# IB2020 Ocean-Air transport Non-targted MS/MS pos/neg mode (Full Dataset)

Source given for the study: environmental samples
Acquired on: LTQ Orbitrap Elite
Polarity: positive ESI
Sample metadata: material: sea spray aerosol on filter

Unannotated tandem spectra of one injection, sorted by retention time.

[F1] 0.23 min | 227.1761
# m/z 相対強度
100.112 6348
209.164 4336
227.175 10000

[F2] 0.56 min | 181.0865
# m/z 相対強度
59.086 552
74.050 605
172.923 763
181.083 10000

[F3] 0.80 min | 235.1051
# m/z 相対強度
111.053 1632
113.963 301
131.974 824
147.116 179
151.038 4790
161.095 186
179.106 200
189.091 237
189.127 270
193.085 159
193.122 186
207.101 150
217.084 295
217.121 332
217.159 277
235.106 10000

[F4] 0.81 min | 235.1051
# m/z 相対強度
111.053 1729
113.963 214
131.974 455
151.038 4990
161.095 152
175.074 215
175.110 210
175.148 166
179.106 195
189.090 171
189.126 157
193.086 171
193.122 164
207.101 168
217.084 296
217.122 247
217.158 213
227.011 497
235.105 10000

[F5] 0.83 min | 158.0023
# m/z 相対強度
58.065 525
97.007 2122
102.091 774
106.991 1804
123.116 471
125.002 10000
130.007 315
135.023 446
140.070 481
140.106 455
148.017 444
158.002 828

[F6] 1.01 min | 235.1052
# m/z 相対強度
111.053 1781
131.974 174
151.038 4729
175.075 174
175.111 170
175.147 143
189.090 190
207.052 501
217.012 159
217.085 222
217.121 162
217.159 232
235.106 10000

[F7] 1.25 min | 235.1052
# m/z 相対強度
111.053 1659
151.038 4788
175.074 210
175.111 152
175.147 162
189.090 175
189.126 177
193.085 160
217.014 225
217.049 171
217.085 182
217.121 233
217.158 197
235.106 10000

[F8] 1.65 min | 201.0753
# m/z 相対強度
79.026 253
81.069 239
95.048 459
97.064 317
99.043 549
101.023 458
109.064 438
113.059 477
137.059 2302
141.017 233
141.054 1786
145.063 354
145.100 465
155.070 5610
159.116 242
161.968 239
165.054 1932
173.058 550
173.095 402
177.069 408
183.066 1267
201.072 10000

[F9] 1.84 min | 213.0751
# m/z 相対強度
99.044 276
107.049 363
111.044 415
116.966 421
121.064 403
125.058 606
139.075 505
149.059 798
151.073 670
153.054 1615
153.090 371
155.033 404
167.069 3843
171.065 266
177.054 404
185.060 257
185.080 338
187.054 295
191.021 263
195.064 2305
195.100 317
213.073 10000

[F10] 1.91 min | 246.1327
# m/z 相対強度
52.924 731
62.002 737
80.890 783
82.935 754
88.040 797
88.075 3739
104.065 781
111.056 741
127.081 774
154.992 805
169.975 903
183.065 2073
184.132 10000
211.060 1239
228.101 1316
228.159 4046
229.070 2692
229.161 768

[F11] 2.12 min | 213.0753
# m/z 相対強度
97.064 426
99.043 318
111.043 460
121.064 698
125.059 443
139.037 349
139.075 915
149.059 969
151.074 811
153.054 1831
153.090 461
155.032 491
157.063 352
167.070 5879
167.106 344
177.053 585
185.058 327
185.080 411
195.064 3428
195.099 731
195.148 375
213.072 10000

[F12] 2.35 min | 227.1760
# m/z 相対強度
100.111 6196
167.069 292
181.085 379
209.079 443
209.164 4133
227.174 10000

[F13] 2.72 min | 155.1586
# m/z 相対強度
91.054 1581
92.060 2883
121.098 7227
155.158 10000

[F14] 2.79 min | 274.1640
# m/z 相対強度
58.990 2062
76.935 2186
78.989 2217
134.893 2309
151.076 3721
154.095 2661
211.095 10000
221.080 2520
228.065 2706
230.045 2348
238.142 4551
239.091 5163
256.060 2921
262.254 2567
274.166 6874

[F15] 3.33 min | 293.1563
# m/z 相対強度
105.033 340
171.120 8774
172.123 479
275.146 491
293.156 10000

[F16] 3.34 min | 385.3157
# m/z 相対強度
165.052 462
195.062 476
197.042 577
209.079 722
211.057 583
213.038 528
225.074 783
227.052 528
227.176 630
253.069 497
255.083 573
295.115 569
322.247 6447
323.109 917
323.147 499
325.089 635
339.107 613
340.258 10000
341.118 1288
353.120 1287
367.098 2234
367.136 1840

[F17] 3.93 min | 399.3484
# m/z 相対強度
182.189 10000

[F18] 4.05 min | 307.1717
# m/z 相対強度
185.136 10000
186.139 707
307.172 7764

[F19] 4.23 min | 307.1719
# m/z 相対強度
185.136 10000
186.139 721
307.173 7881

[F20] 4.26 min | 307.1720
# m/z 相対強度
185.136 10000
307.174 9062

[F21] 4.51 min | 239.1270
# m/z 相対強度
99.044 494
109.064 405
123.080 541
133.101 662
139.075 437
151.074 488
151.111 478
155.070 461
161.095 721
165.090 684
167.070 420
175.111 1132
179.069 580
179.106 1992
181.085 703
193.086 804
193.121 2457
203.106 1609
221.081 707
221.116 4482
221.150 704
239.125 10000

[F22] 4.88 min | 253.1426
# m/z 相対強度
123.080 497
126.999 504
137.059 501
137.096 718
147.116 497
151.075 555
165.091 618
175.111 669
177.090 504
179.106 602
189.127 987
193.084 1235
193.121 1316
195.100 1125
207.101 818
207.137 1605
217.121 1456
221.078 510
235.096 996
235.132 3884
235.165 667
253.141 10000

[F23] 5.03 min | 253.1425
# m/z 相対強度
123.080 453
137.059 382
137.095 505
147.116 414
149.095 364
151.075 554
165.090 389
175.111 803
177.090 356
179.106 383
181.049 1337
189.127 1158
193.085 868
193.121 1199
195.101 496
207.101 859
207.137 1924
217.121 1670
235.097 1037
235.132 4294
235.165 707
253.140 10000

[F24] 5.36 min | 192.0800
# m/z 相対強度
132.088 154
146.103 153
150.099 173
164.078 184
167.077 137
169.064 3977
174.090 179
192.078 10000

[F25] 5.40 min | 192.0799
# m/z 相対強度
57.086 987
67.059 1099
72.036 1229
95.990 1201
108.026 1019
119.885 1194
136.119 1130
146.103 2495
149.095 1982
149.129 1161
150.135 1182
153.062 1986
163.204 1096
164.078 2211
164.115 4174
169.064 10000
174.061 1944
174.100 1988

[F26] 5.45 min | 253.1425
# m/z 相対強度
99.044 595
123.080 562
133.100 536
135.116 605
137.095 930
139.075 486
147.116 578
151.075 642
165.090 548
175.111 1218
179.106 619
189.126 1333
193.086 766
193.121 1704
195.101 628
207.101 784
207.137 2421
217.121 2090
235.098 651
235.132 5083
235.166 1107
253.140 10000

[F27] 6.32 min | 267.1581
# m/z 相対強度
99.044 1478
121.100 1207
123.080 1323
133.101 1053
137.095 1135
165.091 1345
179.106 1077
185.132 1213
189.127 1177
203.142 2496
207.101 1260
207.137 1920
209.116 1260
211.111 1954
213.127 1103
221.116 1193
221.153 4785
223.075 2314
231.137 3911
249.113 1240
249.148 10000
249.183 2974

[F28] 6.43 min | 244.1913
# m/z 相対強度
88.075 10000
95.010 2618
96.924 2955
106.086 8094
134.932 2673
182.117 2941
183.137 3685
198.136 2831
216.142 4051
226.130 4201
226.216 4075
228.290 2815

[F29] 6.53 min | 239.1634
# m/z 相対強度
71.049 733
95.049 533
119.085 586
121.101 532
123.080 559
133.101 777
137.096 595
151.111 1704
161.132 716
165.090 507
175.147 924
179.106 1075
179.143 895
193.122 784
193.158 633
203.106 502
203.142 944
211.075 525
211.110 517
221.116 1411
221.153 4801
239.161 10000

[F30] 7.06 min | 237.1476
# m/z 相対強度
95.085 564
107.085 512
109.100 488
121.100 595
123.080 470
135.116 511
137.095 557
149.095 550
159.116 658
163.111 605
173.132 810
177.090 708
177.127 1220
179.106 666
191.106 540
191.142 1355
195.137 499
201.127 719
219.101 747
219.137 3334
219.174 792
237.145 10000

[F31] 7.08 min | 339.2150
# m/z 相対強度
121.101 332
133.101 363
137.095 399
139.036 373
153.090 325
165.089 350
167.068 361
195.099 559
207.098 350
209.115 523
223.130 356
237.109 385
237.146 400
251.124 456
251.161 392
275.200 369
279.156 393
303.194 405
307.150 410
321.170 684
321.201 684
339.212 10000

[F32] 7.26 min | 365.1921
# m/z 相対強度
146.981 5106
164.992 1067
193.083 472
203.044 706
207.099 643
209.078 454
221.054 574
221.115 426
223.094 484
237.109 469
247.070 3244
251.126 413
263.123 502
265.080 10000
277.140 574
291.158 543
305.171 1721
319.188 788
321.142 1356
333.164 705
347.184 1073
347.220 683

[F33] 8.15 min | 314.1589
# m/z 相対強度
95.085 3003
96.108 2883
109.101 3105
109.875 2813
115.928 2781
130.151 2754
139.075 3042
144.134 3005
166.097 3155
167.088 3561
185.095 3237
186.098 7965
186.944 2767
208.899 2720
211.148 5095
212.151 7380
228.744 2838
238.067 2978
240.144 3046
254.161 10000
296.170 4513
296.332 2847

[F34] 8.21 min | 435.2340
# m/z 相対強度
95.085 410
193.083 397
207.098 363
209.078 412
249.145 331
251.124 454
275.161 326
277.139 390
279.118 322
291.157 330
293.134 329
293.170 344
307.149 343
317.207 330
333.203 315
347.179 335
375.211 879
389.225 339
391.242 390
417.221 314
417.260 346
435.229 10000

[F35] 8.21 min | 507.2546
# m/z 相対強度
165.089 4924
179.067 4699
193.083 5064
207.098 5258
221.077 5521
221.115 5025
223.093 4729
249.108 6013
249.145 5483
263.122 4695
275.161 7996
277.139 4924
291.155 10000
293.134 6373
293.171 7093
305.171 6568
307.151 5034
321.165 5542
333.201 4877
335.180 4610
447.231 6174
489.280 4767

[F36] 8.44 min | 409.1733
# m/z 相対強度
95.085 113
109.101 127
111.080 91
181.083 139
193.082 117
207.099 117
209.078 113
237.110 125
251.125 256
265.140 241
283.114 164
293.135 88
293.171 111
295.151 94
307.188 131
321.165 135
333.202 101
349.198 187
363.214 93
377.228 91
391.243 99
409.175 10000

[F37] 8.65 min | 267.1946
# m/z 相対強度
95.085 1964
107.085 1260
109.101 1776
113.059 1222
119.049 2283
121.101 1633
123.080 1382
133.100 1835
135.117 1741
137.096 1222
147.117 1792
151.075 1625
151.111 1394
203.178 1530
213.163 1324
221.189 2269
225.128 1296
231.173 2666
239.198 1212
249.147 2461
249.184 10000
267.196 7827

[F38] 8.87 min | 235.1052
# m/z 相対強度
111.053 2357
151.039 5767
152.042 242
235.105 10000

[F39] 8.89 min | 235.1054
# m/z 相対強度
111.053 1821
151.038 4641
152.042 145
235.105 10000

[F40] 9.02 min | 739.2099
# m/z 相対強度
68.043 104
69.920 86
107.969 95
197.230 124
217.876 107
512.056 108
548.492 117
627.011 113
633.356 102
709.937 107
712.554 119
739.209 10000

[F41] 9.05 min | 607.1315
# m/z 相対強度
57.074 1107
62.891 1163
81.070 1261
125.879 1178
134.887 1387
175.110 1250
211.030 1170
214.141 1202
275.161 1226
277.138 1832
291.153 2271
307.152 1138
321.164 2243
323.815 1073
337.159 1362
337.196 1326
347.219 1160
381.221 1157
493.753 1212
571.327 1403
607.134 10000

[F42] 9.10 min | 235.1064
# m/z 相対強度
111.053 1636
151.038 4390
175.147 200
189.163 148
217.121 162
217.158 295
217.193 144
235.105 10000

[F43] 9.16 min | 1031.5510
# m/z 相対強度
67.923 430
77.089 487
122.115 523
152.844 533
189.153 494
231.934 463
375.680 579
384.235 498
390.451 489
433.782 504
461.321 544
592.702 494
658.559 525
658.946 576
705.042 555
775.934 480
789.422 1808
871.294 520
1013.539 5840
1031.550 10000

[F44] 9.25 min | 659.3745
# m/z 相対強度
55.074 107
80.938 91
101.059 2227
102.062 336
108.103 102
125.140 111
149.963 117
165.050 93
175.110 107
191.090 101
209.116 118
235.128 106
259.073 103
261.145 120
281.094 103
292.161 107
321.165 120
360.724 108
361.158 104
495.332 101
605.363 121
659.374 10000

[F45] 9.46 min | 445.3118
# m/z 相対強度
444.278 51
445.255 2026
445.311 10000

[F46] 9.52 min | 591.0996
# m/z 相対強度
58.047 268
149.132 265
193.083 397
221.114 278
223.094 411
249.146 304
275.160 438
279.156 298
291.156 479
307.150 356
307.187 473
312.265 278
335.180 272
335.216 309
347.183 312
349.198 621
351.210 473
361.234 397
417.256 292
445.282 284
531.322 498
591.100 10000

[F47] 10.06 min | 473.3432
# m/z 相対強度
473.287 1054
473.343 10000

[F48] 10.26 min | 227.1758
# m/z 相対強度
100.111 6416
209.164 4141
227.175 10000

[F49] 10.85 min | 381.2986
# m/z 相対強度
67.055 2559
69.070 4497
71.086 1187
81.069 6362
83.085 7671
93.069 1512
95.085 10000
97.101 7153
107.085 1929
109.101 7339
111.116 2859
121.101 6133
123.116 3784
135.116 6206
137.132 1379
149.132 3401
151.147 1372
163.147 1641
165.163 1108
247.241 2686
265.252 5405
381.295 7534

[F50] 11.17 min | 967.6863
# m/z 相対強度
67.973 214
82.953 195
83.080 211
108.856 176
155.165 316
307.032 199
525.548 219
609.276 208
636.117 195
636.526 220
745.008 235
784.973 229
967.686 10000

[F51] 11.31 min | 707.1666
# m/z 相対強度
74.000 222
104.963 220
110.980 246
125.104 285
176.970 233
181.205 233
194.898 232
197.078 483
211.094 419
221.839 253
283.263 796
291.158 259
296.770 235
367.278 1112
393.705 252
423.196 906
481.279 259
511.400 263
519.362 751
533.378 709
561.124 275
707.165 10000

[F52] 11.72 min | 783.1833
# m/z 相対強度
57.055 153
111.102 144
301.351 225
307.078 146
356.760 156
360.110 164
445.885 170
468.390 159
474.851 172
511.881 162
555.418 154
783.183 10000

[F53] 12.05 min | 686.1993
# m/z 相対強度
91.057 4490
149.043 1028
167.055 3318
169.051 970
221.083 1022
223.061 956
225.042 2727
227.020 1080
239.094 4236
240.094 1238
241.092 1805
285.007 1028
299.062 2529
303.018 870
355.068 2915
356.069 1625
357.067 2522
359.028 8843
360.026 5010
361.025 10000
420.987 1249
431.083 919

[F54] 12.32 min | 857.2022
# m/z 相対強度
74.981 199
113.081 228
125.875 227
172.171 206
311.293 347
328.720 213
364.981 229
367.281 230
402.377 365
531.435 216
857.201 10000

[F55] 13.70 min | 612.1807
# m/z 相対強度
91.057 4531
114.073 1257
167.055 2966
239.094 6001
240.095 1854
241.091 2637
268.977 941
285.009 2234
286.009 894
287.009 1609
299.061 3843
300.062 1688
301.058 3298
303.019 1338
305.018 1081
355.069 5601
356.069 3948
357.067 10000
373.078 1041
375.078 2087
417.034 862
420.992 1938

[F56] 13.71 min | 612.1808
# m/z 相対強度
91.057 4062
149.044 905
167.055 2808
221.083 822
239.094 5273
240.095 1796
241.091 2532
268.977 918
285.008 2039
287.010 1213
299.061 3428
300.061 1501
301.058 3220
303.019 1221
305.018 1129
355.069 5806
356.069 3538
357.067 10000
373.079 1135
375.077 1838
417.033 840
420.992 1942

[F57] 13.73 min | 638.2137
# m/z 相対強度
89.911 522
105.096 631
134.135 535
274.889 591
283.261 10000
311.293 9238
440.226 570
554.174 571

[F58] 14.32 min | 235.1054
# m/z 相対強度
111.053 1774
131.974 148
151.038 4644
175.112 176
175.148 173
189.127 179
211.927 204
217.122 280
217.157 233
226.894 195
235.106 10000

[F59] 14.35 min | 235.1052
# m/z 相対強度
111.053 1881
131.973 202
151.038 4875
189.089 147
189.126 182
211.927 195
217.085 153
217.121 260
217.158 247
226.891 180
235.106 10000

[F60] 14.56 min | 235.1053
# m/z 相対強度
111.053 1639
151.038 4956
175.112 185
189.127 153
217.085 177
217.121 306
217.158 226
235.106 10000
